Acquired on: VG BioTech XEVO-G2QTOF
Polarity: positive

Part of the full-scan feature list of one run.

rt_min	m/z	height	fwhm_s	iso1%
8.40	355.108	1.2e2	4	-
8.41	102.033	1.8e2	3	-
8.41	355.100	1.6e2	2	-
8.41	163.040	3.5e2	5	-
8.41	148.065	1.1e2	2	-
8.42	281.245	2.8e2	6	-
8.42	182.962	2.3e2	2	-
8.43	94.047	1.4e2	2	-
8.43	101.071	1.2e2	3	-
8.43	130.966	1.6e2	3	-
8.43	140.992	1.5e2	2	-
8.43	128.950	1.3e2	1	-
8.44	224.165	2.4e2	2	-
8.44	140.998	1.8e2	2	-
8.44	251.196	1.1e2	1	-
8.45	158.962	3.9e2	3	-
8.45	149.933	1.4e2	2	-
8.45	169.085	1.2e2	2	-
8.45	335.205	1.1e2	2	-
8.45	142.123	2.7e2	2	-
8.45	113.016	2.2e2	4	-
8.45	199.165	1.4e2	1	-
8.45	213.181	1.3e2	3	-
8.45	90.498	1.3e2	2	-
8.45	188.962	1.2e2	1	-
8.45	169.980	1.2e2	2	-
8.46	131.533	1.7e2	4	-
8.46	139.985	3.0e2	3	-
8.46	148.060	1.8e2	1	-
8.46	131.530	1.4e2	2	-
8.46	213.193	1.2e2	1	-
8.47	195.995	1.7e2	1	-
8.47	227.198	1.5e2	2	-
8.47	342.301	1.3e2	4	-
8.47	91.500	1.2e2	4	-
8.49	127.037	1.1e2	2	-
8.49	279.231	3.6e2	4	-
8.49	114.017	1.5e2	1	-
8.49	211.170	1.2e2	2	-
8.50	112.520	2.3e2	3	-
8.50	182.959	1.2e2	4	-
8.50	141.985	1.3e2	1	-
8.51	186.956	1.3e2	2	-
8.51	297.239	3.2e2	4	-
8.51	186.983	2.3e2	5	-
8.51	158.986	1.2e2	5	-
8.51	139.988	4.0e2	5	-
8.51	355.102	1.8e2	4	-
8.51	130.968	1.2e2	2	-
8.52	223.988	1.5e2	3	-
8.52	169.086	1.2e2	5	-
8.52	171.150	1.3e2	4	-
8.55	279.088	1.4e2	3	-
8.56	564.407	1.8e2	4	-
8.56	295.229	1.2e2	3	-
8.56	213.150	1.6e2	3	-
8.57	89.506	1.4e2	2	-
8.57	169.976	1.3e2	2	-
8.57	223.991	1.4e2	2	-
8.57	158.959	3.0e2	2	-
8.57	153.124	1.4e2	4	-
8.57	149.929	1.2e2	1	-
8.58	297.241	2.9e2	1	-
8.58	130.050	2.3e2	1	-
8.58	163.035	2.5e2	2	-
8.58	335.199	1.8e2	1	-
8.59	227.198	1.8e2	2	-
8.59	190.956	1.7e2	2	-
8.59	353.278	1.3e2	3	-
8.59	449.110	2.1e2	4	-
8.59	141.983	1.4e2	1	-
8.60	186.979	2.1e2	8	-
8.60	94.046	1.4e2	4	-
8.61	142.121	3.0e2	4	-
8.61	275.199	1.8e2	1	-
8.61	279.228	2.5e2	2	-
8.61	512.303	2.0e2	1	47
8.61	251.141	1.1e2	2	-
8.62	505.194	1.5e2	2	-
8.62	140.996	1.5e2	4	-
8.62	449.100	1.4e2	4	-
8.62	158.965	2.5e2	1	-
8.63	113.016	3.0e2	8	-
8.63	281.250	2.7e2	1	-
8.63	421.236	2.7e2	3	43
8.63	294.217	1.7e2	1	-
8.63	227.199	1.4e2	1	-
8.63	293.211	4.2e2	2	-
8.63	467.251	1.6e2	5	-
8.63	112.518	2.8e2	9	-
8.63	141.983	1.4e2	1	-
8.63	169.976	1.2e2	1	-
8.64	149.933	1.6e2	3	-
8.64	297.237	1.4e2	5	-
8.64	512.295	3.0e2	1	-
8.64	281.243	2.6e2	1	-
8.65	467.241	2.4e2	5	-
8.65	158.957	2.6e2	3	-
8.65	148.060	1.4e2	5	-
8.66	111.524	2.4e2	3	-
